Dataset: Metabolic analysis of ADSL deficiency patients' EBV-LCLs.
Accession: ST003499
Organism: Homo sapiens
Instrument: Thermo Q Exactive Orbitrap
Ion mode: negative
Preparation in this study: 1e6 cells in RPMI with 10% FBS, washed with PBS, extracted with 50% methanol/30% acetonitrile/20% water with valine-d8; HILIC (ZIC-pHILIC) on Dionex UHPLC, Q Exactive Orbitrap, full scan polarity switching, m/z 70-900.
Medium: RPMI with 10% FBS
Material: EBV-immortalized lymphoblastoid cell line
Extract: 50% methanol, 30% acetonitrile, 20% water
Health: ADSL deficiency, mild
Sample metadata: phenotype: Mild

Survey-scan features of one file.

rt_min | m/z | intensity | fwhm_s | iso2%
12.33 | 513.823 | 6.6e4 | 5 | -
12.33 | 335.879 | 5.0e4 | 10 | -
12.35 | 96.967 | 6.0e5 | 14 | -
12.35 | 85.030 | 4.0e5 | 44 | -
12.35 | 414.846 | 3.1e5 | 23 | -
12.35 | 227.202 | 1.6e5 | 80 | -
12.35 | 189.052 | 1.3e5 | 9 | -
12.35 | 356.862 | 9.9e4 | 20 | -
12.35 | 404.054 | 5.9e4 | 6 | -
12.37 | 194.900 | 4.6e5 | 42 | -
12.37 | 80.965 | 3.6e5 | 31 | -
12.37 | 314.881 | 3.3e5 | 28 | -
12.37 | 96.979 | 3.1e5 | 16 | -
12.37 | 98.967 | 2.1e5 | 53 | -
12.37 | 146.046 | 1.9e5 | 6 | -
12.37 | 268.916 | 1.7e5 | 4 | -
12.37 | 294.872 | 1.3e5 | 20 | -
12.37 | 284.268 | 9.2e4 | 88 | -
12.37 | 145.062 | 8.0e4 | 11 | -
12.37 | 118.918 | 7.3e4 | 8 | -
12.37 | 631.801 | 7.1e4 | 8 | -
12.39 | 236.903 | 2.9e5 | 25 | -
12.39 | 535.038 | 1.5e5 | 8 | -
12.39 | 234.914 | 1.5e5 | 31 | -
12.39 | 144.111 | 1.5e5 | 239 | -
12.39 | 394.847 | 1.4e5 | 26 | -
12.39 | 352.891 | 1.3e5 | 38 | -
12.39 | 364.945 | 1.3e5 | 10 | -
12.39 | 176.951 | 9.3e4 | 10 | -
12.39 | 454.839 | 9.0e4 | 26 | -
12.39 | 256.910 | 8.7e4 | 5 | -
12.39 | 92.996 | 7.9e4 | 38 | -
12.39 | 370.985 | 7.8e4 | 9 | -
12.39 | 680.787 | 7.2e4 | 10 | -
12.42 | 101.024 | 4.7e5 | 37 | -
12.42 | 338.989 | 1.6e5 | 13 | -
12.42 | 155.071 | 1.4e5 | 60 | -
12.42 | 632.782 | 1.0e5 | 15 | -
12.42 | 185.902 | 8.8e4 | 5 | -
12.42 | 149.061 | 6.7e4 | 16 | -
12.42 | 298.047 | 6.6e4 | 19 | -
12.42 | 194.922 | 5.8e4 | 8 | -
12.42 | 94.993 | 5.7e4 | 11 | -
12.42 | 219.209 | 5.4e4 | 24 | -
12.44 | 241.012 | 2.1e5 | 9 | -
12.44 | 136.950 | 1.4e5 | 52 | -
12.44 | 163.062 | 1.1e5 | 11 | -
12.44 | 176.927 | 1.1e5 | 6 | -
12.44 | 172.025 | 1.1e5 | 24 | -
12.44 | 619.828 | 6.5e4 | 9 | -
12.44 | 406.035 | 6.2e4 | 16 | -
12.44 | 654.765 | 5.7e4 | 29 | -
12.44 | 209.082 | 5.4e4 | 20 | -
12.44 | 227.129 | 5.2e4 | 14 | -
12.48 | 294.906 | 6.2e4 | 33 | -
12.48 | 280.983 | 6.2e4 | 11 | -
12.48 | 109.030 | 5.9e4 | 33 | -
12.50 | 289.033 | 2.4e5 | 11 | -
12.50 | 387.011 | 1.1e5 | 11 | -
12.50 | 176.927 | 9.8e4 | 10 | -
12.50 | 135.945 | 7.4e4 | 15 | -
12.50 | 374.847 | 5.4e4 | 16 | -
12.52 | 282.020 | 3.7e5 | 9 | -
12.52 | 216.981 | 3.3e5 | 57 | -
12.52 | 125.900 | 1.8e5 | 24 | -
12.52 | 587.031 | 1.8e5 | 9 | -
12.52 | 140.035 | 8.2e4 | 21 | -
12.52 | 548.807 | 6.3e4 | 19 | -
12.52 | 196.933 | 5.3e4 | 13 | -
12.52 | 581.830 | 5.1e4 | 11 | -
12.54 | 532.842 | 3.3e5 | 43 | -
12.54 | 434.865 | 2.8e5 | 53 | -
12.54 | 630.819 | 2.5e5 | 40 | -
12.54 | 554.824 | 1.7e5 | 30 | -
12.54 | 652.801 | 1.6e5 | 33 | -
12.54 | 219.164 | 1.2e5 | 67 | -
12.54 | 172.142 | 1.1e5 | 94 | -
12.54 | 96.944 | 9.9e4 | 7 | -
12.54 | 750.777 | 8.8e4 | 20 | -
12.54 | 685.008 | 7.8e4 | 7 | -
12.54 | 171.031 | 7.4e4 | 15 | -
12.54 | 139.023 | 6.9e4 | 40 | -
12.54 | 169.123 | 6.8e4 | 11 | -
12.54 | 266.741 | 6.0e4 | 35 | -
12.54 | 201.077 | 5.9e4 | 16 | -
12.54 | 282.522 | 5.8e4 | 8 | -
12.54 | 848.756 | 5.3e4 | 14 | -
12.56 | 96.979 | 3.1e5 | 10 | -
12.56 | 221.118 | 1.4e5 | 341 | -
12.56 | 198.992 | 1.3e5 | 33 | -
12.56 | 196.929 | 1.1e5 | 48 | -
12.56 | 99.009 | 1.0e5 | 180 | -
12.56 | 164.957 | 8.2e4 | 26 | -
12.56 | 172.992 | 5.2e4 | 8 | -
12.58 | 289.116 | 5.2e5 | 10 | -
12.58 | 98.956 | 1.9e5 | 34 | -
12.58 | 125.900 | 1.9e5 | 15 | -
12.58 | 273.013 | 1.3e5 | 9 | -
12.58 | 387.093 | 9.3e4 | 8 | -
12.58 | 137.001 | 6.9e4 | 15 | -
